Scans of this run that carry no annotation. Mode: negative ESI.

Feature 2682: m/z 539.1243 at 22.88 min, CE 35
Peak m/z  Relative
380.9881  100
460.4463  74
371.3616  64
496.2224  61
422.0167  55
444.2032  55
405.9560  52
522.2247  50
411.3445  42
523.0972  39
502.2742  39
198.0101  38
260.3022  36
420.1572  26
409.0683  25
331.3653  22
452.3847  22
389.9476  15
319.7664  12

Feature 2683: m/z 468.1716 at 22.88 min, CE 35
Peak m/z  Relative
423.0065  100
385.1513  75
339.2134  35
425.0181  15
396.8954  10
340.2982  8
450.8332  5
393.0145  5
384.3407  4
349.8491  3
435.0628  2
195.9788  2
289.0426  2
437.2630  2
244.0997  1

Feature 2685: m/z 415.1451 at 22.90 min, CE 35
Peak m/z  Relative
369.2775  100
339.2737  3
397.2762  1

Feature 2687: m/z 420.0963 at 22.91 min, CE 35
Peak m/z  Relative
333.0537  100
258.1223  6
170.8726  6
156.0092  2

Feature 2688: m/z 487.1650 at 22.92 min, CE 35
Peak m/z  Relative
441.1884  100
341.1783  87
468.9719  87
397.1274  57
389.2330  55
306.8221  33
467.3705  30
147.1601  29
443.2175  23
399.3456  21
359.1399  17
357.3909  13
330.3926  12
469.7776  10
264.9355  9
165.8834  9
316.0581  9
348.9234  7
201.0651  6
339.2549  5
425.1643  5
145.1260  5
242.9708  4
342.1367  4

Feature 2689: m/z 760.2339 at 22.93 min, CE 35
Peak m/z  Relative
420.2150  100
697.3544  13
737.9111  13
338.0409  10
717.1887  10
716.2708  9
628.1014  8
388.2360  7

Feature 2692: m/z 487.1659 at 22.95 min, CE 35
Peak m/z  Relative
469.2374  100
397.2224  41
441.1606  41
179.1830  27
267.1780  23
341.2650  22
383.0539  21
342.3721  18
334.1219  17
355.2624  13
439.1813  13
391.1522  13
242.2316  12
338.9219  12
391.9160  12
427.3057  11
401.3993  9
467.2333  9
400.0544  8
389.4428  7
147.1321  7
369.1702  5
363.1999  4
340.0945  4
443.3410  4
368.2310  4
222.2275  3
386.0733  2

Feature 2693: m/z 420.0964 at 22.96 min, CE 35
Peak m/z  Relative
333.1469  100
258.1308  3
170.8871  2
155.9363  1

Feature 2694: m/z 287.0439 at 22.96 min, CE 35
Peak m/z  Relative
241.0516  100
180.9983  22
243.0499  4
269.1348  4
138.9518  3
172.1230  2
186.0782  1
198.9066  1
242.2435  1
254.9001  1

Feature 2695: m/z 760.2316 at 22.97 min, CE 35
Peak m/z  Relative
628.5970  100
451.9595  43
716.1381  36
610.3633  21
642.1257  21
333.0609  18
741.1593  11
419.7335  7

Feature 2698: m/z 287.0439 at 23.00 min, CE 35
Peak m/z  Relative
240.9918  100
96.9343  78
180.9458  12
243.0391  4
269.1295  3
122.9128  2
187.0313  2
151.0292  1
242.0977  1
112.9201  1
182.9798  1

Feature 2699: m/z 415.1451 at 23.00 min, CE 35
Peak m/z  Relative
370.2854  100
369.4438  14
371.7712  2
342.1636  1
339.9743  1

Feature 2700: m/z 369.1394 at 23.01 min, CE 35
Peak m/z  Relative
207.0692  100
161.1019  30
323.1841  14
253.9248  13
263.2725  6
112.9358  5
281.9146  4
142.9694  3
298.1061  3
179.0801  2
280.1507  2
213.2025  2
175.9246  1
326.0681  1
325.0455  1
158.9555  1
349.2303  1
273.0562  1

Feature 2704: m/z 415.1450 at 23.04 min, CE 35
Peak m/z  Relative
370.1628  100
369.1884  6
341.2018  1
372.1111  1
340.2009  1

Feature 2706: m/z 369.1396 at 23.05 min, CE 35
Peak m/z  Relative
207.1202  100
323.1042  30
160.9450  29
350.9801  10
281.7039  8
253.9445  7
158.8317  7
142.9414  6
168.1767  4
193.9492  3
249.0416  3
226.8100  3
185.2055  2
264.0062  2
221.2690  2
304.8253  2
285.1240  2
276.9385  2
253.0807  2
325.1006  1
308.0418  1
236.9563  1
206.0071  1
156.8391  1
111.1096  1
265.2436  1

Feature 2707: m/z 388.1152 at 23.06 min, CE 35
Peak m/z  Relative
342.1844  100
328.1462  40
370.2383  37
326.2706  17
343.8473  3
352.0609  2
300.1815  2

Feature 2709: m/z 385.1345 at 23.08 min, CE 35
Peak m/z  Relative
339.1797  100

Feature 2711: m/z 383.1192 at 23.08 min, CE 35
Peak m/z  Relative
365.2028  100
207.1206  95
323.1411  84
337.2379  78
347.3017  31
174.9943  28
112.9218  23
156.8686  22
227.0699  19
161.0530  19
341.0867  18
320.8853  11
134.1046  10
338.8626  10
265.0349  9
366.3029  9
332.7808  9
234.7806  8
247.0597  8
128.9547  6
271.2951  5
252.0125  4
125.0819  4
305.0701  3
290.8400  3
251.0919  2
247.8822  2
303.3591  2

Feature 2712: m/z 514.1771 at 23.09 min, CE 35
Peak m/z  Relative
496.2203  100
497.2581  59
430.5233  58
229.8130  48
480.2784  48
436.1884  38
396.9390  32
319.2510  28
382.2787  25
478.1696  18
393.0045  11
468.1874  9
351.0862  9
462.4036  9

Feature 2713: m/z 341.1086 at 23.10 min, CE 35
Peak m/z  Relative
208.0476  100
207.0430  96
209.0587  65
178.9525  63
160.8862  25
112.9141  12
142.9670  12
297.0977  11
295.1201  8
323.3143  8
118.9201  7
162.0533  5
162.9762  4
257.1173  3
280.0115  3
255.1778  2
235.2473  2
131.0934  2
97.0548  2
249.1648  2
114.9747  2
159.9765  2
267.2894  1
152.9961  1
99.0882  1

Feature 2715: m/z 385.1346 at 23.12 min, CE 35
Peak m/z  Relative
339.1966  100

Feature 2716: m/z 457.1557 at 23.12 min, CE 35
Peak m/z  Relative
411.0525  100
352.9364  51
439.1942  48
371.1153  47
422.0796  47
295.0831  42
339.3453  42
413.1999  38
378.2397  38
193.0525  30
387.7964  26
383.3372  25
358.9245  20
286.9525  19
267.0954  18
367.3869  16
325.7878  16
333.9807  15
201.1010  12
356.4173  12
328.3464  12
255.9618  9
401.2217  7
274.9867  7
424.8604  5

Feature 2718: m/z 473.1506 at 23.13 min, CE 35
Peak m/z  Relative
455.0510  100
427.1230  84
453.3401  83
342.1373  67
368.2077  40
180.1148  38
426.4469  35
454.3940  32
383.2152  30
437.0755  30
429.2120  25
341.2333  25
387.1322  24
450.1507  23
409.3050  20
389.0822  18
463.4158  17
425.7122  16
303.9723  15
269.2503  14
286.9967  12
326.9504  10
249.1732  10
355.0904  10
237.2525  8
401.0771  7
345.0494  6
340.2755  6
403.9846  4

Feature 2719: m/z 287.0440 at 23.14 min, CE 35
Peak m/z  Relative
243.2048  100
98.8897  12
188.9379  7
271.0347  6
245.0556  6
96.8623  5
133.1330  4
191.1859  3
183.0645  2
217.0682  2
253.2400  2
258.2964  1

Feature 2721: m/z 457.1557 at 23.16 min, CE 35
Peak m/z  Relative
410.9543  100
288.0988  70
438.4971  53
439.3210  51
339.3033  34
411.9749  25
203.1929  17
353.1013  15
273.8760  15
305.3580  13
399.2448  12
343.4144  11
329.2047  11
337.0048  9
409.2693  8
381.8802  6

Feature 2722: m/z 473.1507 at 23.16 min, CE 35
Peak m/z  Relative
453.2652  100
427.0768  78
180.0917  71
455.3062  53
383.1617  27
389.1003  25
311.0162  23
341.0996  13
426.3750  12
429.4127  12
387.0148  12
191.1599  10
428.1566  9
326.9554  8
270.1508  7
265.1192  5
360.2576  5
222.0379  5
399.1060  4
340.0484  4
342.0359  4
401.4924  3
336.7040  3
304.1980  3
323.1364  3
371.9087  2

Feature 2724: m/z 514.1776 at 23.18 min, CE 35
Peak m/z  Relative
496.5511  100
468.3470  76
341.8521  52
495.3693  44
350.1701  37
469.7750  34
482.1697  31
429.9011  23

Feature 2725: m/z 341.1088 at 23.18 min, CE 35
Peak m/z  Relative
208.1152  100
178.9869  89
207.0813  86
209.1230  70
160.8770  38
297.1190  20
113.0054  19
323.2014  15
142.9785  11
161.9399  11
295.1307  11
100.9309  11
130.9534  9
118.8741  5
280.9785  5
234.1156  4
162.8048  3
148.8472  3
115.0914  2
195.0003  2
96.8931  2
101.9196  2
174.1341  2
236.9720  2
193.1132  2
114.0580  2
232.7318  1
159.1027  1
144.9989  1
191.9222  1
235.0417  1

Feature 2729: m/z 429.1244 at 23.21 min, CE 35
Peak m/z  Relative
383.0081  100
339.0216  21
341.2053  7
384.7914  5
296.9451  3
397.4152  2
361.2011  1
340.1760  1

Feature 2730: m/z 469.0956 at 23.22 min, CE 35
Peak m/z  Relative
422.9573  100
385.0355  79
339.1954  48
340.2203  13
425.2921  11
240.9475  9
338.1769  6
314.9967  5
174.0471  5
322.3167  4
401.3349  4
420.3505  3
383.7294  3
233.2116  3
451.5517  2
258.8055  2
450.3336  2
224.2180  2
437.1789  2
336.3639  1
270.8968  1
409.2826  1

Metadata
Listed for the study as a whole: Petroselinum crispum, blank sample
MS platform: LTQ-FT (Thermo Fisher Scientific)
Run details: treatment: cultivation shelf grown; cultivar: Paramount; organism: Petroselinum crispum; tissue: root
Dataset: LC-MS analysis of parsley
Accession: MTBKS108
